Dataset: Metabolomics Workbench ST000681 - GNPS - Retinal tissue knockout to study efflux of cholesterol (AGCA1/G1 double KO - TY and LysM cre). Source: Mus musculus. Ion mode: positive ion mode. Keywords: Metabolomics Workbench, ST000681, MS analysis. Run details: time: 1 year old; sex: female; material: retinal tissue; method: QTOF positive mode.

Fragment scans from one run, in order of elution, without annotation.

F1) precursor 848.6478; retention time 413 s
          Product m/z  relative abundance %
              184.073                    65
              651.538                     4
              652.542                    54
              654.552                     5
              839.628                   100

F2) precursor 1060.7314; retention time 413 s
          Product m/z  relative abundance %
              184.073                    16
              651.536                    15
              792.561                    10
              839.627                     7
              848.617                    86
              850.620                   100
             1060.737                    89

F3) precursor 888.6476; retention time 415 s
          Product m/z  relative abundance %
              184.074                    21
              677.553                    59
              720.595                     3
              760.589                    13
              818.602                   100
              888.649                    67

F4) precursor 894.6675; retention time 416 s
          Product m/z  relative abundance %
              184.073                    13
              677.551                    25
              753.579                    27
              760.587                     5
              818.596                    51
              836.613                    35
              888.502                     3
              888.652                   100

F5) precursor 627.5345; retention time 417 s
          Product m/z  relative abundance %
              250.256                     3
              262.254                    34
              280.265                     4
              341.306                    12
              528.512                     5
              546.527                    59
              586.520                    77
              627.536                   100

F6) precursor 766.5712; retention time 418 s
          Product m/z  relative abundance %
              184.075                     2
              363.291                    18
              389.308                     5
              390.276                     9
              611.543                    31
              625.517                     4
              707.500                    15
              746.609                    40
              752.562                    68
              766.572                   100

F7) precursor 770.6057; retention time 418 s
          Product m/z  relative abundance %
              184.074                    10
              341.307                    15
              342.310                     5
              627.538                    73
              628.542                    12
              629.545                   100
              768.563                     8

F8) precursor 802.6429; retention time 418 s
          Product m/z  relative abundance %
              184.074                    20
              390.279                     4
              413.304                     9
              605.553                     8
              627.533                     4
              629.540                    12
              649.520                    23
              734.571                    12
              744.593                    86
              747.497                    11
              770.571                    17
              776.589                    21
              790.542                   100
              790.631                    14

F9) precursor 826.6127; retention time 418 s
          Product m/z  relative abundance %
              184.075                    22
              413.310                    10
              627.537                     8
              649.520                    11
              734.573                     5
              744.591                   100
              747.489                     6
              768.554                     5
              770.580                     6
              776.593                     9
              790.538                    60
              790.644                     6
              802.610                    71
              826.608                    24

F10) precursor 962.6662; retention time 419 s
          Product m/z  relative abundance %
              184.074                    18
              413.308                     3
              627.534                     8
              629.544                     3
              649.521                     5
              734.570                     3
              744.589                    53
              768.558                     5
              770.590                     3
              790.536                    27
              790.629                     4
              802.601                    34
              826.608                    16
              962.665                   100

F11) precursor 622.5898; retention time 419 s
          Product m/z  relative abundance %
               59.063                    47
              301.140                   100
              622.588                    57

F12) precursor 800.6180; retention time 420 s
          Product m/z  relative abundance %
              184.073                    27
              741.477                     4
              747.610                   100
              800.611                    79

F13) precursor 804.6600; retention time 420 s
          Product m/z  relative abundance %
              184.073                    17
              663.567                     7
              741.483                     7
              746.603                    32
              747.605                    48
              800.529                     5
              800.609                   100

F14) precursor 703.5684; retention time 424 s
          Product m/z  relative abundance %
              252.270                    11
              264.270                   100
              282.281                    14
              313.275                    14
              314.279                    15
              339.291                    44
              340.294                    51
              364.262                    24
              365.266                    22
              390.279                     8
              391.282                     8
              516.518                     5
              534.527                    38
              562.529                    32

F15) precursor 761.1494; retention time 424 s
          Product m/z  relative abundance %
              184.074                    49
              185.077                     9
              313.275                     7
              314.278                     8
              339.290                    27
              340.295                    31
              364.262                    10
              365.261                    12
              390.279                     4
              391.280                     4
              534.526                     5
              562.526                    22
              703.550                   100

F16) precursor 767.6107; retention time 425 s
          Product m/z  relative abundance %
              184.074                    21
              185.077                     9
              186.079                     7
              764.609                     4
              765.614                   100
              767.618                    12

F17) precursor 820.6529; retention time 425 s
          Product m/z  relative abundance %
              184.074                    14
              679.568                     4
              762.603                   100
              765.614                     6
              816.650                     4
              820.646                    33

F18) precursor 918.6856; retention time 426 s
          Product m/z  relative abundance %
              184.074                    11
              762.604                     6
              838.631                    47
              862.634                   100

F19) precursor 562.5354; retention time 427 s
          Product m/z  relative abundance %
              133.087                     4
              195.124                    15
              264.270                   100
              516.516                    64
              562.536                    27

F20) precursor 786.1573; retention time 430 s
          Product m/z  relative abundance %
              184.073                    26
              629.553                   100
              704.559                     3
              770.574                    65

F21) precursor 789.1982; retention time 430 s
          Product m/z  relative abundance %
              125.000                     6
              184.074                   100
              184.962                     3
              185.076                    23
              787.108                    10

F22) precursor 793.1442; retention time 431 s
          Product m/z  relative abundance %
              184.074                    55
              185.077                    13
              652.539                    20
              788.620                    10
              789.624                   100

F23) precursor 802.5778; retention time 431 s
          Product m/z  relative abundance %
              184.074                    14
              185.078                     4
              186.078                     4
              385.276                    13
              418.313                     7
              651.541                     8
              652.538                    79
              661.558                     3
              788.615                     9
              789.625                   100
              792.634                    34
              793.562                    52
              793.630                    52
              802.576                    64

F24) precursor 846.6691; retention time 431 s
          Product m/z  relative abundance %
              184.074                    11
              788.619                   100
              846.673                    24

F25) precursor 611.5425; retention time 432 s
          Product m/z  relative abundance %
              215.143                     5
              223.052                    16
              241.065                     3
              271.206                    10
              279.116                    40
              297.127                     6
              335.178                    13
              343.087                     5
              361.099                     3
              493.194                     4
              549.256                     4
              605.319                   100
              611.538                    17

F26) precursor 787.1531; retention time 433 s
          Product m/z  relative abundance %
              184.073                    10
              387.291                    43
              392.295                    13
              637.559                   100
              778.577                    34

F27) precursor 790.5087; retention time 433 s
          Product m/z  relative abundance %
              125.000                     5
              184.074                   100
              185.076                    45
              186.078                    24
              637.560                    10
              778.580                     5
              787.655                     7
              788.103                    13

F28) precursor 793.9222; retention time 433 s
          Product m/z  relative abundance %
              184.074                    44
              185.076                    16
              186.078                     8
              652.537                     6
              790.627                   100

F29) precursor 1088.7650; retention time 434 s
          Product m/z  relative abundance %
              184.074                    13
              606.556                     2
              628.532                     6
              752.528                     8
              811.628                    62
             1088.773                   100

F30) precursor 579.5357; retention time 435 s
          Product m/z  relative abundance %
              143.017                     6
              301.143                     7
              329.215                    27
              347.227                     3
              515.415                    65
              532.441                    15
              561.546                     5
              579.536                   100

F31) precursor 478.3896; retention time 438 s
          Product m/z  relative abundance %
               88.113                    27
              149.024                    49
              301.143                   100
              478.396                     5

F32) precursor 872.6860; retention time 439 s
          Product m/z  relative abundance %
              184.074                    20
              776.613                    19
              814.632                    43
              862.635                   100
              872.680                    14

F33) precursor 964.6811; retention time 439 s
          Product m/z  relative abundance %
              184.074                    16
              776.610                     8
              814.634                    40
              862.635                    44
              872.676                     8
              964.684                   100

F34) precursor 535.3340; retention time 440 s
          Product m/z  relative abundance %
              149.023                   100
              167.033                     8
              279.162                     6
              391.284                    23
              535.334                    35

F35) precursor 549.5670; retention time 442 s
          Product m/z  relative abundance %
              252.269                    10
              253.271                     8
              264.269                    94
              265.273                   100
              282.281                    14
              283.282                    16
              519.531                     7
              531.536                    27

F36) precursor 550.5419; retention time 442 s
          Product m/z  relative abundance %
              252.269                     8
              253.271                     8
              264.270                    86
              265.273                   100
              266.277                    18
              282.281                    10
              283.281                    14
              284.291                     4
              519.535                     5
              531.534                    20
              532.534                     7
              550.549                    94

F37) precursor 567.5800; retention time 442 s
          Product m/z  relative abundance %
              252.270                     5
              253.273                     5
              264.270                    44
              265.273                    46
              282.281                     8
              283.284                     8
              519.536                     5
              531.536                    18
              549.545                   100
              550.549                     6

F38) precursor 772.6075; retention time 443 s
          Product m/z  relative abundance %
              184.073                     3
              311.239                     4
              313.275                    47
              385.275                    10
              623.504                    10
              631.567                   100
              641.517                     7
              658.544                    19

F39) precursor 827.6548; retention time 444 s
          Product m/z  relative abundance %
              679.569                   100
              762.606                    12
              768.592                     5
              780.600                     4
              802.636                    40
              820.590                    86
              827.659                    55

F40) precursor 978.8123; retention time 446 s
          Product m/z  relative abundance %
              413.268                    13
              588.535                    72
              663.499                   100
              885.672                    42
              978.810                    43

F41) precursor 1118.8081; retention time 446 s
          Product m/z  relative abundance %
              184.073                     5
              413.266                     6
              588.533                    43
              663.498                    23
              885.675                    10
              978.809                    27
             1118.817                   100

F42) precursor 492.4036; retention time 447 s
          Product m/z  relative abundance %
              102.129                    16
              301.141                    36
              383.241                     4
              383.333                   100
              419.238                     4
              475.296                     5
              492.406                     6

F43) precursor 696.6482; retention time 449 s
          Product m/z  relative abundance %
              311.295                    18
              581.544                     9
              639.497                   100
              679.362                     5
              679.474                    12
              679.670                    12
              696.653                    69

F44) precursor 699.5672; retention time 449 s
          Product m/z  relative abundance %
              311.296                    19
              579.544                     4
              581.544                    11
              601.523                     4
              614.549                     4
              639.496                    57
              679.482                     5
              679.661                     4
              696.651                   100
              699.572                     6

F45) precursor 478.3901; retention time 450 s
          Product m/z  relative abundance %
               88.113                   100
              366.266                    17
              449.339                    28
              478.395                    21

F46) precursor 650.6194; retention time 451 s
          Product m/z  relative abundance %
               59.063                    23
              203.180                     1
              269.228                     3
              287.238                     8
              313.275                    12
              361.276                     2
              574.558                     7
              599.503                     4
              614.550                    43
              617.517                    44
              650.621                   100

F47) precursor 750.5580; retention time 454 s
          Product m/z  relative abundance %
               88.113                    11
              721.509                    38
              748.163                     1
              750.559                   100

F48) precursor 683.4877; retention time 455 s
          Product m/z  relative abundance %
              311.294                    27
              439.204                     9
              495.263                    34
              497.273                     7
              498.271                     5
              551.329                    21
              553.328                     5
              554.342                     9
              607.389                    18
              610.400                    14
              663.457                    18
              666.488                   100
              666.641                    89
              683.491                    10

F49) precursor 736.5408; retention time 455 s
          Product m/z  relative abundance %
              610.408                     3
              666.464                    16
              666.641                     8
              685.437                   100
              736.549                    34

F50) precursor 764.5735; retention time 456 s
          Product m/z  relative abundance %
              102.129                    13
              184.074                     5
              551.326                     2
              579.535                     5
              607.392                     3
              610.400                     2
              623.508                     4
              663.452                     7
              666.465                     5
              666.510                     3
              666.641                     5
              685.436                    55
              736.552                    32
              764.577                   100

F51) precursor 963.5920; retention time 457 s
          Product m/z  relative abundance %
              184.074                    19
              685.436                    30
              788.620                     8
              813.684                    51
              844.678                    13
              866.666                   100
              963.590                    22

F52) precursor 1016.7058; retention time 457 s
          Product m/z  relative abundance %
              184.073                    13
              301.143                     3
              685.436                    48
              788.624                     5
              813.685                    29
              844.677                     9
              866.664                    68
              963.582                    24
              963.726                     8
             1016.716                   100

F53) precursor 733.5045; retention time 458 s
          Product m/z  relative abundance %
              294.317                     3
              307.300                     4
              339.290                    67
              392.294                    29
              462.299                     3
              589.551                    22
              592.576                    16
              730.578                   100

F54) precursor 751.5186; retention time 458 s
          Product m/z  relative abundance %
               88.114                    26
               89.117                     4
              339.290                    41
              392.294                    17
              589.558                    14
              591.573                     3
              592.574                    48
              663.467                     3
              730.577                   100
              733.501                     6
              733.588                    54

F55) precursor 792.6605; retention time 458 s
          Product m/z  relative abundance %
              184.074                    49
              185.077                    13
              186.078                     5
              339.288                     6
              392.293                     3
              592.574                    12
              651.535                    49
              730.578                    27
              733.590                    17
              734.571                    12
              751.564                   100

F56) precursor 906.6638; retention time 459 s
          Product m/z  relative abundance %
              184.074                     8
              651.534                    44
              790.636                   100
              792.552                    28
              835.668                    14
              848.640                    64

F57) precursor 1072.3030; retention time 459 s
          Product m/z  relative abundance %
              355.074                     4
              371.100                     6
              445.131                     3
              651.537                    60
              664.458                     3
              665.459                     4
              790.637                   100
              792.553                    38
              835.676                    14
              848.629                    56
              906.665                    27
             1072.315                    32

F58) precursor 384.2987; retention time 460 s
          Product m/z  relative abundance %
               59.053                    61
               59.063                    15
               69.075                     6
              117.090                    16
              157.104                     5
              175.137                    55
              233.170                    11
              302.144                    53
              367.257                    21
              367.264                    27
              367.278                   100

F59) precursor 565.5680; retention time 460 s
          Product m/z  relative abundance %
               59.063                     4
              175.136                     5
              281.294                    10
              282.281                    25
              299.309                     7
              302.146                     9
              309.331                    12
              310.311                    22
              327.338                     5
              367.273                    18
              384.291                     8
              384.334                    25
              384.356                     5
              565.563                   100

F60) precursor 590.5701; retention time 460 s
          Product m/z  relative abundance %
              133.085                    10
              195.123                    32
              281.296                    12
              282.280                    48
              299.306                    16
              302.141                     7
              309.331                    12
              310.312                    41
              327.340                    14
              367.266                    11
              384.291                     6
              384.335                    30
              565.568                   100
              590.566                    89

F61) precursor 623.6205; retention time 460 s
          Product m/z  relative abundance %
               59.063                    23
              195.123                    31
              281.299                    10
              282.280                    22
              299.307                    12
              310.312                    29
              327.339                    13
              384.334                    21
              565.569                    80
              590.413                     7
              590.450                     7
              590.507                     9
              590.563                   100
              623.619                    49

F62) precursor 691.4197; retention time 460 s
          Product m/z  relative abundance %
              195.121                    11
              282.277                     9
              301.139                    34
              309.327                     4
              310.308                     9
              327.333                     6
              384.332                     9
              411.967                     4
              413.263                   100
              565.568                    54
              590.564                    62
              623.512                     5
              623.621                    47
              691.424                    26

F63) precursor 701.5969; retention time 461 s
          Product m/z  relative abundance %
               59.063                    16
              195.125                     5
              282.283                     5
              301.142                    31
              310.308                     6
              384.315                     4
              413.264                   100
              565.566                    29
              590.428                     6
              590.574                    35
              623.623                    28
              691.419                    20
              691.529                    41
              691.626                     4

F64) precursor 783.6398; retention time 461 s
          Product m/z  relative abundance %
              641.590                    58
              642.592                   100

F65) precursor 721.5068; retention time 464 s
          Product m/z  relative abundance %
               59.063                     5
              641.513                    29
              665.513                   100
              721.507                    56

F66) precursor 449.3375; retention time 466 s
          Product m/z  relative abundance %
               59.063                    88
              149.024                    24
              279.164                     5
              301.143                     7
              391.287                    19
              413.269                   100
              449.339                    32

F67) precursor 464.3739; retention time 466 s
          Product m/z  relative abundance %
               74.098                     8
              149.023                     9
              301.141                     6
              366.261                     3
              391.288                    15
              413.266                   100
              413.324                     3
              449.339                    43

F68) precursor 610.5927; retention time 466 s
          Product m/z  relative abundance %
               59.063                     4
              264.269                    23
              282.281                     8
              301.086                     3
              301.142                   100
              413.267                    14
              449.346                     7
              478.391                     9
              534.525                    19
              552.540                    24
              579.299                    10
              579.539                    25
              610.592                    10

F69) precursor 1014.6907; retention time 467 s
          Product m/z  relative abundance %
              184.073                    17
              392.294                     5
              415.322                    11
              607.570                    11
              665.590                     8
              748.591                    11
              748.637                     3
              806.609                   100
              831.635                     3
              842.669                    87
              955.612                     3
              955.650                     4
             1014.699                    91

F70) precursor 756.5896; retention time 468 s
          Product m/z  relative abundance %
              313.274                    74
              327.290                    12
              365.304                    18
              392.292                    10
              551.505                   100
              569.520                     3
              586.539                    16
              613.527                     5
              615.561                     4
              631.528                     5
              648.506                     8
              648.553                    11
              756.584                    68

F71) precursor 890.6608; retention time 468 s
          Product m/z  relative abundance %
              184.074                    15
              551.506                     4
              633.584                    76
              655.567                     7
              756.585                     6
              774.605                    52
              796.578                    39
              890.665                   100

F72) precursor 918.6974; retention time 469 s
          Product m/z  relative abundance %
              184.073                    19
              633.579                    17
              774.603                    11
              796.587                     7
              890.667                    55
              918.697                   100

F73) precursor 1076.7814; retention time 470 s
          Product m/z  relative abundance %
              184.074                     6
              857.645                     4
              981.640                     5
             1018.727                   100
             1040.712                    11
             1076.782                    44

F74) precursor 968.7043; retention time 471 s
          Product m/z  relative abundance %
              184.075                    10
              264.268                    35
              313.275                     7
              586.590                    14
              604.605                    49
              627.536                     9
              643.596                     8
              645.545                    11
              647.498                    12
              662.569                    17
              766.654                   100
              784.595                    75
              784.657                    65
              968.715                    70

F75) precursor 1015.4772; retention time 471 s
          Product m/z  relative abundance %
              184.073                    16
              264.270                    20
              586.588                    12
              604.601                    43
              622.600                     5
              627.535                     7
              627.562                     5
              647.503                     6
              662.564                     6
              662.597                     7
              766.661                    76
              784.601                    47
              784.668                    45
              968.709                   100

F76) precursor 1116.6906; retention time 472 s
          Product m/z  relative abundance %
              997.612                    18
             1020.737                    40
             1056.685                   100
             1116.698                    52

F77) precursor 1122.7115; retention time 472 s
          Product m/z  relative abundance %
              981.638                     3
              997.609                     8
             1020.724                    35
             1040.710                    31
             1056.683                    75
             1116.698                   100
             1122.715                    63

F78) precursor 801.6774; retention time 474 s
          Product m/z  relative abundance %
              184.074                    31
              219.175                     9
              551.505                    38
              551.635                     6
              660.601                     4
              783.674                     1
              784.526                     1
              801.687                   100

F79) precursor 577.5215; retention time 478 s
          Product m/z  relative abundance %
              252.267                     4
              264.269                    56
              265.273                     5
              282.277                     7
              292.300                     8
              558.567                     7
              559.548                     2
              577.518                   100

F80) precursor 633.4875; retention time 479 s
          Product m/z  relative abundance %
              264.269                     6
              576.573                     5
              602.591                    17
              616.566                    23
              617.514                   100
              633.492                     6

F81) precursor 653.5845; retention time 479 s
          Product m/z  relative abundance %
               59.063                    16
              264.268                     6
              576.579                    10
              602.588                    15
              616.562                    22
              617.510                   100
              620.516                     4
              620.584                     5
              633.468                     3
              633.503                    10
              633.549                     5

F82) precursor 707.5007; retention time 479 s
          Product m/z  relative abundance %
              552.331                    26
              602.584                    20
              608.392                    32
              616.550                    17
              617.516                   100
              617.576                    27
              652.559                    42
              652.638                    79
              653.559                    30
              653.644                    40
              664.462                    98
              681.486                    17
              681.676                    28
              707.491                    50

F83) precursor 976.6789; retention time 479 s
          Product m/z  relative abundance %
              617.511                    47
              652.566                    25
              652.640                    39
              653.566                    13
              653.633                    20
              664.461                    50
              667.535                    14
              681.673                    17
              707.475                    14
              707.507                    31
              727.479                    22
              727.604                    34
              835.665                    42
              976.689                   100

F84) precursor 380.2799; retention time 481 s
          Product m/z  relative abundance %
               60.083                     3
              102.128                   100
              149.023                     4
              301.141                    44
              337.215                     6
              366.262                    26
              380.283                     9

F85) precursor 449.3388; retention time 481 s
          Product m/z  relative abundance %
               59.063                   100
              279.095                     4
              301.141                    26
              366.265                    17
              380.275                     3
              449.340                    27

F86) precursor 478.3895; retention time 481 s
          Product m/z  relative abundance %
               88.113                   100
              301.145                    15
              366.268                    10
              380.278                     4
              449.344                    19
              478.392                    21

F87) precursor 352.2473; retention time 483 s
          Product m/z  relative abundance %
               74.098                    39
              149.023                   100
              181.978                     3
              205.166                     5
              352.245                     5

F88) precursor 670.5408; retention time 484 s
          Product m/z  relative abundance %
              250.254                     5
              262.254                    50
              264.269                    12
              280.263                     8
              598.593                     3
              603.539                     6
              610.594                    13
              628.604                   100
              638.577                     3
              646.549                    17
              646.611                    21

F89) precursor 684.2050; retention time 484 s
          Product m/z  relative abundance %
              239.096                     4
              262.254                     4
              299.059                     2
              341.016                     3
              355.072                    10
              359.027                    14
              429.090                    22
              610.592                     4
              628.605                    37
              646.560                     7
              646.612                     7
              670.542                    19
              670.601                    38
              684.205                   100

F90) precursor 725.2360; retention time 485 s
          Product m/z  relative abundance %
              355.073                     4
              359.037                     6
              429.092                    10
              580.545                    12
              628.608                     8
              667.536                     4
              670.527                     8
              670.588                    13
              683.505                    25
              684.203                    46
              684.514                    15
              684.567                     9
              703.603                    53
              721.500                   100

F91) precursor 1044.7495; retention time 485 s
          Product m/z  relative abundance %
              184.073                    10
              313.274                     6
              341.302                     4
              420.327                     4
              580.544                     2
              591.570                     2
              628.598                     2
              683.503                     6
              684.205                     8
              684.506                     3
              703.601                    10
              721.506                    17
              732.587                    31
             1044.743                   100
